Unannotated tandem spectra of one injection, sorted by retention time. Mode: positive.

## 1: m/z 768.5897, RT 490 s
Major: 184.0739
Moderate: 768.5897,710.5222,709.5179,146.9808
Minor: 627.5269,585.5245,563.5483,341.3011

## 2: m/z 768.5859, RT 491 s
Major: 184.0735
Moderate: 768.5892,710.5154,709.5144,146.9830
Minor: 766.5717,708.5174,627.5366,563.5301,185.0777

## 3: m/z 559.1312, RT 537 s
Major: 559.1320
Moderate: 357.0672,299.0557,225.0587
Minor: 358.0699,356.0660,355.0818,301.0608,287.0069,286.0139,226.0457,224.0620,223.0641

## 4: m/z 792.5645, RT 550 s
Major: 606.5541,605.5507,184.0731
Moderate: 607.5578
Minor: 608.5604,604.5377,352.2849,341.3067,339.2912,267.2678,265.2499,186.0776,185.0767,146.9794,95.0859

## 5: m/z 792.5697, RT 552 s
Major: 606.5534,605.5509,184.0730
Moderate: 607.5547,352.2845,185.0782
Minor: 733.5115,604.5407,353.2870,341.3037,339.2924,267.2683,265.2532,247.2421,186.0794,146.9804,124.9991,123.1146,111.1159

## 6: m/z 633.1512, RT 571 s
Major: 633.1492
Moderate: 357.0689,356.0686,301.0623,223.0630
Minor: 431.0891,373.0960,371.1010,361.0240,359.0304,358.0711,355.0677,302.0659,300.0614,299.0721,287.0064,286.0121,285.0113,281.0497,226.0455,225.0593,224.0628

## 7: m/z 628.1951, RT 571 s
Major: 356.0712,355.0704,299.0618,223.0631
Moderate: 429.0869,371.1019,360.0295,359.0295,357.0672,341.0180,300.0616,297.0799,286.0091,285.0078,281.0503,266.9991,225.0438,224.0638
Minor: 373.0987,372.1004,301.0583,167.0564

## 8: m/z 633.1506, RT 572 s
Major: 633.1506
Moderate: 357.0676,356.0692,355.0679,301.0603,299.0618,287.0073,225.0573,223.0630
Minor: 375.0899,374.1050,373.0952,361.0287,358.0666,300.0628,285.0092,267.9938,267.0015,227.0413,226.0428,224.0661,149.0457

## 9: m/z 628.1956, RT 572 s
Major: 355.0684,223.0627
Moderate: 625.0433,371.1034,360.0250,359.0244,357.0687,356.0697,299.0601,285.0066,281.0476,266.9944,225.0449,224.0641
Minor: 429.0876,372.1003,361.0269,341.0166,300.0581,297.0828,286.0066,282.0514

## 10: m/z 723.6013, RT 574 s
Major: 723.6013
Minor: 551.5039,185.0739,184.0730

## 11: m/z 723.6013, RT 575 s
Major: 723.6011
Minor: 551.5021,184.0734

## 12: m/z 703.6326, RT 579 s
Major: 703.6324
Moderate: 384.3258
Minor: 666.6031,665.5983,604.5385,603.5342,575.4956,401.3496,385.3343,355.2955,339.2859,184.0735

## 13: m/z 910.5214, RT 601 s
Major: 910.5260,305.9799
Moderate: 908.7822,907.7666,306.9807,283.9991,283.0184
Minor: 908.5182,906.7606,605.5389,324.9984,307.9839,303.9875,265.9903,104.1072

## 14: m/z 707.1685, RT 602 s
Major: 707.1682
Moderate: 361.0225,357.0666,356.0701,355.0680,223.0607
Minor: 431.0872,373.1013,372.1044,360.0283,359.0678,359.0288,358.0694,301.0580,300.0627,299.0618,287.0075,286.0098,285.0052,281.0476,225.0445,184.0733

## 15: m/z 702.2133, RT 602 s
Major: 359.0295,356.0714,355.0691,299.0602,223.0637
Moderate: 603.5300,430.0881,429.0870,372.1030,371.1013,361.0266,360.0311,357.0697,341.0173,339.2926,300.0577,285.0108,281.0515,267.0003,225.0446,224.0690,167.0556

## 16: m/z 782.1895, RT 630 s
Major: 782.1891,184.0728,165.0910
Moderate: 357.0667
Minor: 373.1041,361.0235,360.0307,359.0729,359.0319,358.0622,356.0672,355.0754,300.0626,299.0628,225.0623,223.0632,185.0768,166.0932,146.9842,86.0968

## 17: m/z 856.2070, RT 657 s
Major: 856.2044,357.0680,356.0704,355.0708
Moderate: 447.1235,431.0847,373.1088,372.1040,361.0251,360.0303,359.0273,358.0691,343.0115,300.0610,299.0605,285.0073,225.0589,224.0621,223.0642
Minor: 432.0874,374.1067,371.0990

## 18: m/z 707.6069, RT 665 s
Major: 707.6049
Minor: 705.5847,705.4796

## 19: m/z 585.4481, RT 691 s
Major: 585.4473
Moderate: 106.0631

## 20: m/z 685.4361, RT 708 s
Major: 685.4361

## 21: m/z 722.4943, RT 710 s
Major: 685.4360
Moderate: 686.4396,663.4532,607.3920,551.3264,495.2661
Minor: 664.4589,608.3948,552.3324,496.2654

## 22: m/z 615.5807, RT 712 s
Major: 615.5792
Minor: 613.5522

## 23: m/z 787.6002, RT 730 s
Major: 787.5986,187.0365
Moderate: 623.5501,188.0394,184.0730
Minor: 624.5507,205.0465,125.0821,124.0876

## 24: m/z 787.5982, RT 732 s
Major: 787.6015,187.0361
Moderate: 623.5456,188.0394,184.0730
Minor: 624.5552,205.0494,185.0778,124.0864

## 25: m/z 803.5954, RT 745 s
Major: 803.5935,640.5481,639.5477,187.0368
Moderate: 641.5467
Minor: 785.6088

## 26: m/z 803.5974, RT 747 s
Major: 803.5953,640.5488,639.5486,187.0359
Moderate: 641.5596
Minor: 188.0434

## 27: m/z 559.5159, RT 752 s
Major: 559.5168
Minor: 557.4870,106.0612

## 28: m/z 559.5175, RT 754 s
Major: 559.5174
Moderate: 106.0643

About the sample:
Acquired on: maXis
Run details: run type: blank; method: C18 UHPLC, positive mode, maXis Impact
Title: GFOP - Food - plate26 fruit/veg mixed
Tags: GFOP, food, fruit, mixed foods
Repository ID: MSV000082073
